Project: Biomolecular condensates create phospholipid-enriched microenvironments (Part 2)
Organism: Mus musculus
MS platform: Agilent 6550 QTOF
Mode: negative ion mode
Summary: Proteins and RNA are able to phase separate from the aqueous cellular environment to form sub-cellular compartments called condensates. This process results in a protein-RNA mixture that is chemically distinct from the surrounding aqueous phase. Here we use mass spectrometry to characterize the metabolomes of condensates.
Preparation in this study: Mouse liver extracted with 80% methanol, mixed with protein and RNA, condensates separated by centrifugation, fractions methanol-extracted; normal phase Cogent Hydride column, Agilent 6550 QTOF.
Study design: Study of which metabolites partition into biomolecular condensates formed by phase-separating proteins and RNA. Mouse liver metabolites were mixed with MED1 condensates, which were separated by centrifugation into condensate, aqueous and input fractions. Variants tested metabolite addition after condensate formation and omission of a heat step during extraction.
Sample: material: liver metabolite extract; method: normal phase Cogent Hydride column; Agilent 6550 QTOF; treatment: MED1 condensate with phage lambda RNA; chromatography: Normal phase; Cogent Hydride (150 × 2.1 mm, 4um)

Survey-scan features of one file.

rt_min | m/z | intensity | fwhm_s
0.63 | 461.965 | 9.4e4 | 6
0.63 | 477.938 | 8.7e4 | 9
0.63 | 94.981 | 6.2e4 | 16
0.66 | 59.013 | 9.3e5 | 17
0.66 | 123.044 | 1.0e5 | 15
0.66 | 118.993 | 7.5e4 | 18
0.66 | 539.942 | 4.9e4 | 13
0.66 | 180.990 | 4.7e4 | 17
0.68 | 194.906 | 3.6e5 | 15
0.68 | 313.065 | 1.3e5 | 12
0.68 | 130.993 | 6.8e4 | 19
0.68 | 555.915 | 6.4e4 | 13
0.68 | 138.985 | 6.1e4 | 19
0.68 | 276.994 | 4.9e4 | 18
0.69 | 155.002 | 1.7e5 | 17
0.69 | 220.989 | 5.7e4 | 20
0.71 | 115.921 | 2.1e5 | 17
0.71 | 130.946 | 1.4e5 | 17
0.71 | 100.934 | 9.6e4 | 17
0.71 | 132.924 | 6.1e4 | 16
0.71 | 244.989 | 5.1e4 | 18
0.73 | 154.948 | 1.1e5 | 15
0.73 | 194.989 | 6.9e4 | 19
0.73 | 235.923 | 5.6e4 | 14
0.73 | 192.990 | 5.0e4 | 18
0.74 | 94.995 | 1.3e5 | 16
0.74 | 246.940 | 1.1e5 | 14
0.74 | 114.934 | 5.7e4 | 15
0.76 | 172.958 | 5.6e5 | 15
0.76 | 144.992 | 1.7e5 | 18
0.76 | 283.264 | 1.5e5 | 16
0.76 | 117.929 | 1.3e5 | 16
0.76 | 158.940 | 1.1e5 | 19
0.76 | 352.858 | 9.5e4 | 12
0.76 | 174.955 | 6.8e4 | 14
0.76 | 195.906 | 6.2e4 | 13
0.76 | 416.088 | 5.7e4 | 13
0.76 | 171.139 | 5.2e4 | 13
0.76 | 295.889 | 5.2e4 | 13
0.76 | 157.124 | 4.8e4 | 13
0.76 | 326.991 | 4.7e4 | 18
0.78 | 291.084 | 5.7e6 | 15
0.78 | 232.925 | 4.7e6 | 14
0.78 | 292.892 | 2.2e6 | 13
0.78 | 310.903 | 1.3e6 | 13
0.78 | 116.929 | 1.2e6 | 15
0.78 | 305.099 | 9.1e5 | 14
0.78 | 292.946 | 6.8e5 | 13
0.78 | 233.925 | 6.4e5 | 15
0.78 | 262.069 | 6.3e5 | 14
0.78 | 145.039 | 5.0e5 | 15
0.78 | 234.923 | 5.0e5 | 15
0.78 | 370.869 | 4.2e5 | 12
0.78 | 336.899 | 4.0e5 | 12
0.78 | 293.891 | 4.0e5 | 13
0.78 | 294.890 | 3.2e5 | 14
0.78 | 311.902 | 2.6e5 | 13
0.78 | 391.008 | 2.3e5 | 15
0.78 | 312.900 | 2.0e5 | 14
0.78 | 255.233 | 1.7e5 | 16
0.78 | 162.983 | 1.1e5 | 18
0.78 | 430.835 | 1.1e5 | 11
0.78 | 431.088 | 9.6e4 | 14
0.78 | 335.902 | 9.5e4 | 12
0.78 | 334.064 | 8.1e4 | 14
0.78 | 145.540 | 6.7e4 | 14
0.78 | 173.958 | 6.3e4 | 14
0.78 | 412.825 | 5.3e4 | 10
0.78 | 405.021 | 5.3e4 | 13
0.78 | 88.004 | 5.0e4 | 15
0.79 | 329.039 | 1.6e5 | 13
0.79 | 290.099 | 1.3e5 | 14
0.79 | 228.010 | 1.3e5 | 5
0.79 | 258.921 | 1.2e5 | 13
0.79 | 199.998 | 9.0e4 | 5
0.79 | 207.995 | 8.1e4 | 5
0.79 | 39.004 | 7.4e4 | 16
0.83 | 248.081 | 1.0e5 | 4
0.84 | 298.945 | 2.0e7 | 8
0.84 | 465.305 | 1.1e7 | 5
0.84 | 321.044 | 7.7e5 | 5
0.84 | 293.179 | 5.9e5 | 5
0.84 | 489.277 | 3.3e5 | 7
0.84 | 421.226 | 3.0e5 | 5
0.84 | 212.003 | 2.9e5 | 5
0.84 | 323.189 | 1.8e5 | 6
0.84 | 98.949 | 1.5e5 | 6
0.84 | 307.195 | 1.5e5 | 5
0.84 | 349.003 | 1.2e5 | 7
0.84 | 337.204 | 1.1e5 | 5
0.84 | 351.221 | 9.8e4 | 6
0.84 | 728.379 | 5.5e4 | 7
0.84 | 100.946 | 5.5e4 | 5
0.84 | 395.248 | 5.4e4 | 4
0.86 | 325.185 | 4.6e6 | 6
0.86 | 265.149 | 2.7e6 | 6
0.86 | 339.200 | 2.6e6 | 6
0.86 | 435.958 | 9.7e5 | 7
0.86 | 279.164 | 3.8e5 | 6
0.86 | 280.953 | 3.2e5 | 8
0.86 | 309.174 | 2.0e5 | 6
0.86 | 417.210 | 1.9e5 | 6
0.86 | 333.008 | 1.6e5 | 6
0.86 | 172.992 | 1.4e5 | 5
0.86 | 187.007 | 1.3e5 | 6
0.86 | 188.984 | 1.3e5 | 16
0.86 | 353.207 | 9.9e4 | 5
0.86 | 639.269 | 9.2e4 | 6
0.86 | 201.023 | 8.5e4 | 6
0.86 | 421.942 | 8.4e4 | 8
0.86 | 367.218 | 7.3e4 | 4
0.86 | 381.233 | 6.1e4 | 5
0.88 | 311.169 | 4.6e6 | 7
0.88 | 297.154 | 1.3e6 | 9
0.88 | 757.395 | 1.9e5 | 10
0.88 | 617.274 | 1.4e5 | 11
0.88 | 660.043 | 1.2e5 | 20
0.88 | 411.093 | 1.1e5 | 8
0.88 | 425.109 | 1.0e5 | 7
0.88 | 631.290 | 9.1e4 | 9
0.88 | 439.124 | 6.1e4 | 6
0.88 | 565.229 | 5.5e4 | 6
0.89 | 603.259 | 1.4e5 | 10
0.89 | 931.615 | 6.5e4 | 7
0.89 | 557.238 | 5.9e4 | 8
0.93 | 473.282 | 6.3e4 | 11
0.93 | 651.375 | 5.7e4 | 8
0.93 | 777.479 | 4.7e4 | 8
0.93 | 623.344 | 4.7e4 | 8
0.93 | 791.495 | 4.6e4 | 7
0.94 | 637.359 | 6.3e4 | 8
0.96 | 254.982 | 2.7e5 | 11
0.97 | 61.988 | 1.0e6 | 13
0.99 | 248.974 | 3.8e6 | 49
0.99 | 207.012 | 1.5e5 | 13
0.99 | 168.990 | 7.5e4 | 61
1.01 | 161.914 | 1.0e6 | 7
1.01 | 485.283 | 5.3e5 | 6
1.01 | 171.012 | 2.0e5 | 9
1.01 | 180.842 | 1.5e5 | 5
1.01 | 178.844 | 1.4e5 | 5
1.01 | 162.914 | 1.2e5 | 8
1.01 | 159.920 | 4.7e4 | 9
1.02 | 133.992 | 1.0e6 | 9
1.02 | 233.917 | 1.4e5 | 5
1.02 | 426.082 | 1.2e5 | 10
1.02 | 80.965 | 7.8e4 | 9
1.02 | 268.992 | 4.9e4 | 5
1.04 | 497.167 | 4.8e4 | 8
1.06 | 158.940 | 1.1e5 | 15
1.06 | 248.081 | 6.6e4 | 8
1.07 | 116.929 | 2.7e5 | 14
1.07 | 110.976 | 2.3e5 | 15
1.07 | 391.008 | 1.6e5 | 9
1.07 | 59.013 | 1.2e5 | 11
1.07 | 194.906 | 9.1e4 | 9
1.07 | 232.925 | 6.0e4 | 4
1.07 | 242.996 | 5.6e4 | 15
1.09 | 496.273 | 6.3e4 | 12
1.09 | 377.197 | 4.7e4 | 11
1.12 | 512.269 | 5.6e5 | 9
1.14 | 170.996 | 9.1e4 | 14
1.16 | 215.024 | 1.5e5 | 13
1.16 | 155.866 | 5.3e4 | 20
1.17 | 153.869 | 7.3e4 | 20
1.19 | 191.020 | 1.1e5 | 18
1.19 | 273.008 | 7.7e4 | 14
1.21 | 252.015 | 5.0e4 | 14
1.21 | 246.994 | 5.0e4 | 12
1.22 | 245.012 | 5.9e4 | 13
1.24 | 498.290 | 6.8e5 | 8
1.24 | 130.957 | 1.1e5 | 34
1.24 | 261.009 | 6.3e4 | 11
1.26 | 134.895 | 1.4e6 | 34
1.26 | 136.892 | 4.6e5 | 36
1.26 | 135.895 | 1.5e5 | 37
1.26 | 132.901 | 6.6e4 | 37
1.26 | 137.892 | 5.3e4 | 36
1.27 | 903.334 | 5.3e4 | 7
1.29 | 946.349 | 3.4e5 | 6
1.29 | 818.488 | 1.1e5 | 6
1.29 | 686.269 | 5.2e4 | 5
1.29 | 714.300 | 4.6e4 | 5
1.30 | 919.331 | 2.6e6 | 8
1.30 | 601.460 | 9.1e4 | 6
1.30 | 627.475 | 6.9e4 | 7
1.30 | 587.446 | 4.9e4 | 7
1.30 | 130.944 | 4.7e4 | 29
1.30 | 801.988 | 4.7e4 | 4
1.32 | 629.488 | 7.1e4 | 7
1.32 | 774.967 | 6.5e4 | 5
1.32 | 615.473 | 5.9e4 | 8
1.32 | 599.445 | 4.8e4 | 4
1.34 | 671.267 | 1.3e5 | 7
1.34 | 479.224 | 6.7e4 | 5
1.34 | 129.019 | 5.5e4 | 18
1.37 | 300.039 | 1.1e5 | 25
1.37 | 613.461 | 7.0e4 | 5
1.39 | 563.503 | 1.7e5 | 4
1.39 | 419.230 | 1.3e5 | 5
